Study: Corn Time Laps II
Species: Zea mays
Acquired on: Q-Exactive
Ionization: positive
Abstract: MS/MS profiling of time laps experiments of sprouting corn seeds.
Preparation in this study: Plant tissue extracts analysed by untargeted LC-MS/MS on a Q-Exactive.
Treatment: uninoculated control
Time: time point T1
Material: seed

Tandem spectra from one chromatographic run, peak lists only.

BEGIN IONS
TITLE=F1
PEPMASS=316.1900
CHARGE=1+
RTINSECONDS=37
86.0964 17
98.0600 3
106.0498 1
116.0705 2
126.0548 2
153.0544 1
173.1283 1
183.1491 17
185.0920 3
203.1025 100
211.1440 16
229.1182 2
298.1755 2
316.1862 17
END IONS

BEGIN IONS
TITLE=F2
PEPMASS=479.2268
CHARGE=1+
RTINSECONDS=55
86.0964 14
129.0656 2
138.0525 12
154.0838 12
169.0608 2
183.1123 3
186.0872 3
200.1392 9
203.1390 2
207.1122 2
224.1389 3
225.1232 2
228.1003 2
228.1338 4
242.1498 6
243.1343 2
251.1363 100
252.1339 4
270.1432 3
283.1281 2
300.1546 2
309.1449 2
326.1710 2
378.1662 2
395.1936 7
407.1909 2
425.2039 2
443.2162 1
END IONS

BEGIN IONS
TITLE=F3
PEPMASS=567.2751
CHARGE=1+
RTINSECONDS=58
86.0964 33
116.0705 92
229.1546 100
END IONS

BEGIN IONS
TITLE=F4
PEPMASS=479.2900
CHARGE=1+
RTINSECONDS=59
86.0965 4
129.0656 1
132.1016 3
138.0526 11
154.0839 12
169.0608 3
183.0757 2
186.0875 5
210.0879 1
228.0982 2
251.1363 100
254.1498 2
310.1389 2
317.1812 2
395.1928 5
407.1949 1
425.2050 2
426.1844 1
END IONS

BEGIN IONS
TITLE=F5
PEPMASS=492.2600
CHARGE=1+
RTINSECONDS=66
81.0336 3
86.0963 7
152.0699 4
164.1070 22
183.1490 3
194.1177 18
197.0916 3
200.0900 3
212.1280 18
217.1186 24
229.1544 27
230.1386 75
248.1488 3
253.1175 15
261.1605 24
271.1291 3
289.1528 4
291.1694 10
293.1493 3
309.1802 21
330.2003 12
343.1502 8
364.1873 15
408.2126 100
412.2094 4
438.2226 38
456.2336 74
474.2455 18
END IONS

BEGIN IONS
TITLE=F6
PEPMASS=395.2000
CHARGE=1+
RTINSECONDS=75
85.0285 2
86.0965 31
100.1120 3
110.0965 1
116.0705 1
120.0655 4
120.0805 2
128.1069 100
130.0497 2
162.0761 4
164.1071 5
198.0759 2
212.1278 1
215.1395 5
229.1549 8
230.1385 7
233.1495 14
239.1393 1
257.1494 8
275.1597 43
293.1502 2
311.1579 11
311.1851 1
341.1705 2
359.1782 2
378.2008 2
END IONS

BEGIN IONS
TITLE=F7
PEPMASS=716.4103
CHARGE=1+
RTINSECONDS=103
86.0964 3
98.0600 18
110.0711 14
126.0549 21
143.1178 6
156.0768 51
167.1177 8
169.1339 5
171.1124 3
195.1126 15
197.1281 2
215.1395 7
255.1450 5
265.1293 3
266.1866 1
268.1643 3
294.1801 12
312.1909 16
337.2222 4
352.1978 18
363.2404 6
365.2176 4
391.2345 12
409.2433 6
449.2503 40
546.3029 100
561.3430 3
716.4100 24
END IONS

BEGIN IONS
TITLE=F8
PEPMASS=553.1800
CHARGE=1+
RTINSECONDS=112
85.0284 8
86.0965 5
95.0489 1
97.0282 3
110.0599 3
116.0704 2
122.0598 2
123.0437 3
126.0546 1
127.0387 2
138.0550 3
145.0495 6
162.0630 1
166.0499 80
194.0447 100
196.0601 1
212.0553 46
447.3468 3
469.2127 2
END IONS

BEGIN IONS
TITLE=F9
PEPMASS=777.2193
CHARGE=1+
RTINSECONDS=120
85.0284 2
86.0967 2
95.0493 3
110.0598 5
122.0601 2
123.0438 5
125.0597 1
136.0394 1
137.0471 5
138.0547 4
151.0264 1
152.0706 1
153.0545 5
164.0343 2
166.0498 90
168.0654 1
179.0577 2
181.0368 12
194.0447 100
195.0522 1
196.0603 64
212.0552 36
224.0553 96
225.0632 1
242.0657 24
447.3464 3
448.3485 1
END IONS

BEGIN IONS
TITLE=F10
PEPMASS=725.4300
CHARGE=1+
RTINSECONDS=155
86.0965 11
110.0712 2
120.0808 2
126.0550 2
131.9854 2
162.0546 14
166.0860 4
177.0546 3
183.1490 21
190.0504 2
207.0661 2
208.0603 3
211.1437 24
213.1163 2
263.1387 100
376.2232 75
END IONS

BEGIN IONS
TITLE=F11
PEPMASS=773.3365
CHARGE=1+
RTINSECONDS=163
77.0714 2
86.0962 3
91.0539 3
119.0493 5
146.0598 30
147.0440 100
174.0547 10
175.0393 14
192.0650 3
203.1179 3
204.1019 52
207.0652 63
208.0614 2
218.1170 2
221.1278 4
274.1903 4
275.1751 3
284.9662 2
292.2013 16
351.1047 3
369.1194 3
438.2388 9
501.4033 2
539.2056 2
610.2694 12
626.4144 3
627.3055 21
773.3339 62
END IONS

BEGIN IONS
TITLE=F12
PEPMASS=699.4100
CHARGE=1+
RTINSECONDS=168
86.0965 57
98.0602 19
110.0714 6
136.0758 43
147.0433 7
167.1176 6
177.0545 11
183.1489 58
195.1125 11
207.0660 5
211.1438 40
229.1546 7
233.1283 48
251.2113 7
261.1232 53
279.1348 9
308.1963 22
358.1765 33
374.2078 22
376.1896 7
430.4522 6
443.2646 31
471.2601 66
489.2684 7
556.3503 38
584.3439 100
586.3237 21
699.4019 9
END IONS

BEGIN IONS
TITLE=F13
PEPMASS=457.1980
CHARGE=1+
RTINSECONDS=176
86.0965 13
89.1075 3
117.0333 1
120.0806 1
128.1068 1
133.1011 1
145.0283 13
177.0546 49
185.1649 1
193.0497 5
199.1801 4
202.0602 1
217.0474 7
227.1757 4
231.0640 1
231.1702 2
232.0705 100
233.0781 5
248.0666 1
248.1275 1
264.1238 2
265.1536 10
281.1498 14
426.1288 2
427.1324 1
END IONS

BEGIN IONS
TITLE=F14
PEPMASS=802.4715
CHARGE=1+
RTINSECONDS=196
86.0963 12
98.0601 4
126.0548 8
136.0757 26
167.1178 3
173.1284 9
195.1122 2
201.1231 9
209.1642 3
233.1280 32
261.1233 15
279.1327 3
295.1646 11
296.1968 2
358.1757 5
368.9122 2
376.1889 4
392.2179 10
489.2701 100
602.3583 4
671.8001 2
775.5321 2
784.3102 2
END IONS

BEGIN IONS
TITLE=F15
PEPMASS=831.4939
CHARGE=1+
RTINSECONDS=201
86.0966 6
116.9253 6
127.8755 5
209.1696 6
336.9600 6
429.8376 6
463.1842 100
718.3995 6
766.9792 6
775.7531 7
END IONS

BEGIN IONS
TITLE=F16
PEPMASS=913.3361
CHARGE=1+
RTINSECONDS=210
106.0264 6
137.0686 4
228.0639 1
229.0701 1
230.0784 2
242.0788 16
243.0871 4
256.0941 6
260.0881 2
274.1042 4
285.1212 2
287.1363 21
402.8320 1
419.2366 1
448.1596 1
463.1839 100
479.1805 2
622.9236 1
633.2375 2
895.3307 6
913.3368 42
END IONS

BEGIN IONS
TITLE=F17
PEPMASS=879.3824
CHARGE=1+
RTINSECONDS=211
89.0384 2
117.0338 3
145.0283 23
177.0546 100
201.0545 2
248.1281 3
291.0641 11
323.0911 44
411.1903 12
422.1583 7
439.1861 35
587.2358 4
615.2351 18
662.1960 2
END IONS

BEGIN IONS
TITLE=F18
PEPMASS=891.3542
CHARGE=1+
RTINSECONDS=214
97.8629 2
116.8349 2
117.0330 3
137.0594 8
138.8647 2
145.0284 18
165.0547 3
167.0703 17
177.0546 100
181.0495 42
221.0807 6
232.0721 6
291.1334 14
337.1056 2
381.1330 15
382.1420 2
387.1432 9
403.1406 3
413.1217 12
439.1862 2
565.2020 9
579.1832 11
697.3002 3
END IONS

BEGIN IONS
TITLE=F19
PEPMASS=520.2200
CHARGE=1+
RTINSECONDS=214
86.0961 2
91.9299 3
120.0809 3
132.9279 3
145.0281 24
165.1569 2
177.0546 100
197.8152 2
211.0165 4
282.0887 11
299.1145 24
475.1671 6
END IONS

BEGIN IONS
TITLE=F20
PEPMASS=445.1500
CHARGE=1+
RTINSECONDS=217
117.0335 3
118.8909 2
119.0490 8
145.0280 13
147.0440 100
177.0546 39
178.9895 8
211.0155 9
268.1206 2
269.1052 4
282.0898 21
290.8405 2
299.1154 40
347.8542 2
END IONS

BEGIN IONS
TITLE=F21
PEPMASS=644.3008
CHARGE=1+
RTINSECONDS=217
131.0493 6
145.0286 21
147.0440 36
163.0759 7
167.0701 47
168.0740 20
173.0601 8
177.0544 84
181.0493 86
182.0523 28
191.0702 76
192.0739 31
204.1009 24
208.0715 5
225.0760 5
233.0819 6
234.1119 74
235.0957 7
263.0904 14
264.0954 6
275.1753 7
292.2010 5
305.1850 19
322.2119 29
450.2405 28
468.2488 52
480.2482 58
498.2596 100
END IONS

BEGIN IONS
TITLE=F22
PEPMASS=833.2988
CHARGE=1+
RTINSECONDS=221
148.0529 5
175.0364 94
338.8582 5
453.1530 18
470.7318 5
490.0411 6
498.0099 5
833.2958 100
END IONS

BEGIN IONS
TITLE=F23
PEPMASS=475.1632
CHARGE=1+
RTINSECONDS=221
120.0815 2
145.0287 26
177.0546 100
211.0156 4
268.2833 2
282.0887 5
299.1140 19
END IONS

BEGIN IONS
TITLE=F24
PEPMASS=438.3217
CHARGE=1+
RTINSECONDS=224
86.9547 3
111.1516 3
117.0336 4
145.0282 20
147.0435 5
177.0545 47
178.0583 5
195.1382 4
264.7389 3
298.2015 21
330.9280 3
338.2323 73
438.3213 100
END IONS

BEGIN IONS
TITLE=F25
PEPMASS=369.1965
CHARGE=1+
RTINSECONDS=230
81.0701 1
83.0490 10
175.0382 2
203.2194 1
207.0646 7
213.0793 2
229.0747 44
239.0948 2
241.1101 6
247.0857 16
251.0945 3
257.0688 2
258.0763 2
259.1218 2
269.1057 21
281.0755 4
287.1156 6
333.1731 25
337.8494 2
351.1841 29
369.1932 100
END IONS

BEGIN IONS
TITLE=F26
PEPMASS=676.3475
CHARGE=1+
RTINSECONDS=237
81.0696 3
91.9295 4
95.0856 5
130.0510 3
131.9786 3
169.0189 3
224.1102 11
224.8595 3
231.0437 5
233.0567 3
277.2153 3
316.1573 21
351.2537 3
418.1795 6
426.2681 3
529.2939 100
566.9279 3
601.3168 7
657.8773 4
END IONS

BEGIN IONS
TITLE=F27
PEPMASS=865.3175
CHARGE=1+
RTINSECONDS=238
85.8647 3
86.0963 3
97.9753 3
132.9889 3
461.1712 12
463.1826 18
475.1805 4
484.2728 4
489.2001 7
563.5088 4
865.3136 100
END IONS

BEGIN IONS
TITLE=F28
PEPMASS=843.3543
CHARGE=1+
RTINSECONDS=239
105.9484 4
145.0285 27
175.0390 5
177.0547 100
208.0125 4
213.0550 5
265.1540 7
335.0919 7
353.1020 13
END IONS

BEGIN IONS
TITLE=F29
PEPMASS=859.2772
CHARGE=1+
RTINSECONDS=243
204.0395 22
205.0471 100
216.0402 25
232.0706 24
457.1449 11
746.4493 6
802.4490 6
859.2798 46
END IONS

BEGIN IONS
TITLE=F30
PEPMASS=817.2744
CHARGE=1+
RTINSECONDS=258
145.0285 58
177.0548 100
181.0495 19
219.8491 4
223.9048 5
281.9930 5
397.9415 5
416.1492 5
486.0720 5
END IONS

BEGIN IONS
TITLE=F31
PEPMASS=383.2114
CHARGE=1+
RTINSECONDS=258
150.9163 4
179.9918 4
229.0743 18
247.0850 4
265.1099 7
269.1060 4
283.1217 29
315.1982 4
315.2327 4
333.1728 16
351.1835 8
383.2073 100
END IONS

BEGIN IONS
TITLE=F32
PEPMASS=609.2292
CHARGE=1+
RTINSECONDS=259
89.0016 6
133.0654 6
135.0212 6
139.9075 6
145.0287 27
147.0444 9
153.0531 6
161.0598 8
163.0742 11
167.0703 60
177.0546 50
181.0496 61
191.0696 71
192.0782 7
201.0556 6
205.0855 7
211.8109 6
225.1227 6
233.0804 14
385.1279 8
387.1496 8
577.2081 100
609.2318 36
END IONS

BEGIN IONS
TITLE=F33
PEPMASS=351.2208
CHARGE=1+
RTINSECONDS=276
263.1320 17
281.1409 41
345.8635 4
346.6582 4
351.2184 100
END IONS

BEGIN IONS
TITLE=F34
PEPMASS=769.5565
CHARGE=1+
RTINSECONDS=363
81.9574 3
83.9644 4
99.9104 4
100.0832 4
242.1536 20
243.1384 16
260.1638 9
270.1476 17
288.1598 51
298.1381 5
306.1705 24
316.1542 21
334.1651 100
352.1755 94
394.1891 4
408.2387 18
464.2959 5
503.7286 5
604.9056 5
685.5184 5
END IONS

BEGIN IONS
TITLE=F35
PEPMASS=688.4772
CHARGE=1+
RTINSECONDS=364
161.0962 1
207.1032 2
216.1383 6
234.1492 3
244.1333 7
249.0305 2
251.0927 2
252.0940 3
253.1079 10
262.1428 3
263.1284 2
271.1170 3
280.1532 3
290.1386 3
308.1486 11
404.2037 6
516.3300 12
529.7714 2
539.0482 2
542.5500 2
576.3498 3
628.4594 17
688.4760 100
END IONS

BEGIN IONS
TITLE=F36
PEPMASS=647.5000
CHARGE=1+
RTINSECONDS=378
85.0106 1
95.0853 1
127.1409 1
307.8426 1
313.2737 1
335.2194 19
367.1082 7
391.2454 13
423.1738 11
430.4792 1
479.2346 20
535.2969 24
591.3588 21
623.4996 1
647.4984 100
END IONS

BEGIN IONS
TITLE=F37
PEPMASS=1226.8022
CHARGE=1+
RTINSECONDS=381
203.1062 14
219.1743 14
259.1691 100
562.2915 3
572.1342 3
END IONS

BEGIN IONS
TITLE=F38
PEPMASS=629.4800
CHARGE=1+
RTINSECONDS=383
88.1210 2
178.0580 3
179.0333 4
180.0364 2
185.8986 2
209.1149 14
221.0437 19
222.0479 10
239.0551 10
240.0580 2
249.1468 3
295.1183 3
340.8839 2
345.7951 2
349.2355 41
629.4750 100
END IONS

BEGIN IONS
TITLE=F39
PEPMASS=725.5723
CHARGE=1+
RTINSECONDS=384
90.0601 5
95.0858 5
169.0499 22
218.1544 27
244.1329 72
246.1489 57
262.1423 7
263.8248 6
263.8522 6
272.1287 10
274.1432 9
290.1382 63
292.1540 8
294.1334 54
311.3701 5
312.1437 8
318.1331 22
332.2187 6
336.1440 100
373.0975 6
392.2069 34
469.4467 6
494.2493 7
533.6501 7
550.3151 7
606.3750 9
662.4459 7
665.1557 6
END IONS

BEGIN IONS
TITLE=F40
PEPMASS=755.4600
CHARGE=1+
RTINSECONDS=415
81.0702 4
103.9348 4
137.8205 4
156.9638 23
196.9959 6
213.7830 4
225.0502 4
261.1239 4
325.2111 31
453.2383 8
475.2222 32
548.6989 4
755.4597 100
END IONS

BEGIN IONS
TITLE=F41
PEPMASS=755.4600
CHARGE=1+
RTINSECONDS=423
91.9235 3
156.9638 21
196.9955 4
231.9662 3
325.2105 23
453.2371 12
475.2175 26
544.9138 3
755.4603 100
END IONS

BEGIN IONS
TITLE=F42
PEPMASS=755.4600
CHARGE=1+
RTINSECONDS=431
88.9258 3
116.8744 3
124.9373 3
156.9642 24
215.0774 3
325.2110 27
329.9812 4
344.1139 4
453.2354 16
475.2202 26
537.7209 4
646.9678 4
755.4596 100
END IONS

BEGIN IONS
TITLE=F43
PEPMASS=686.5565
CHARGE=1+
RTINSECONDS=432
121.0660 2
123.0803 9
141.0546 10
151.0755 31
155.0707 2
159.8197 2
167.0701 9
169.0495 42
169.0858 10
179.0703 9
195.0650 36
197.0808 28
213.0756 2
223.0605 27
241.0706 100
259.0812 11
297.1318 12
315.1440 4
371.2045 2
391.3283 2
447.3470 4
623.6468 2
636.0304 2
END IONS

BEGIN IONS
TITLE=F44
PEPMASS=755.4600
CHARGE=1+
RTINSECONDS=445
83.0787 4
134.1773 4
156.9637 23
207.9870 4
266.8485 4
298.7004 4
325.2106 29
453.2382 7
460.3684 4
470.2089 4
475.2214 35
531.8682 5
755.4619 100
END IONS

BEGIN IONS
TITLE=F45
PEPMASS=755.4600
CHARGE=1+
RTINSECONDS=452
75.9869 4
156.9635 24
325.2107 25
331.0494 5
453.2330 7
475.2197 28
755.4586 100
END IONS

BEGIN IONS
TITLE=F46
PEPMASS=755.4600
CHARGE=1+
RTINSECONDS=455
96.0884 4
103.8811 4
124.9373 4
150.0294 4
156.9637 17
325.2111 20
453.2367 9
475.2184 26
687.4386 18
755.4605 100
END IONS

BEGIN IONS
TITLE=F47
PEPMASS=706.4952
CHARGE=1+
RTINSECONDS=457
327.0775 10
383.1405 29
439.2031 52
495.2655 100
551.3281 48
607.3912 46
663.4537 30
END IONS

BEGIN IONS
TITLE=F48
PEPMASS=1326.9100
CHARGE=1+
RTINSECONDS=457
189.8181 4
277.2831 3
327.0780 13
328.0826 3
383.1413 38
384.1450 14
439.2037 66
440.2054 37
495.2663 100
496.2699 54
551.3294 49
552.0457 4
552.3338 30
607.3898 45
608.3947 46
663.4575 29
664.4533 33
706.8922 3
END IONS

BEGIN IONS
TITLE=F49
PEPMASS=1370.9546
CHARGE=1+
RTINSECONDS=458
132.9932 1
160.7992 1
324.0474 1
327.0785 6
383.1407 18
384.1443 2
439.2034 54
440.2081 1
495.2657 100
496.2668 5
497.2707 2
551.3286 54
607.3908 57
608.3945 4
609.3947 2
643.6783 1
663.4542 88
664.4584 9
665.4606 4
708.5100 6
721.8655 1
1014.0879 1
1054.7252 1
END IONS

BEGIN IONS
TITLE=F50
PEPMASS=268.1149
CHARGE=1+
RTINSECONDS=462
86.0603 3
87.0441 41
90.9766 100
101.0597 52
102.0525 1
157.0017 1
158.9641 25
172.0968 61
186.1124 84
194.0795 3
200.1288 1
208.0945 5
226.2538 2
226.9507 2
268.1144 21
END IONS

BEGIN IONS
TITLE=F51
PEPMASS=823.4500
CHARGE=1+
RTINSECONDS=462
97.8937 1
124.9381 2
156.9640 16
196.9955 3
325.2109 20
339.0081 2
453.2373 8
455.6883 2
475.2222 18
633.4186 2
755.4600 100
760.4819 2
791.3571 2
END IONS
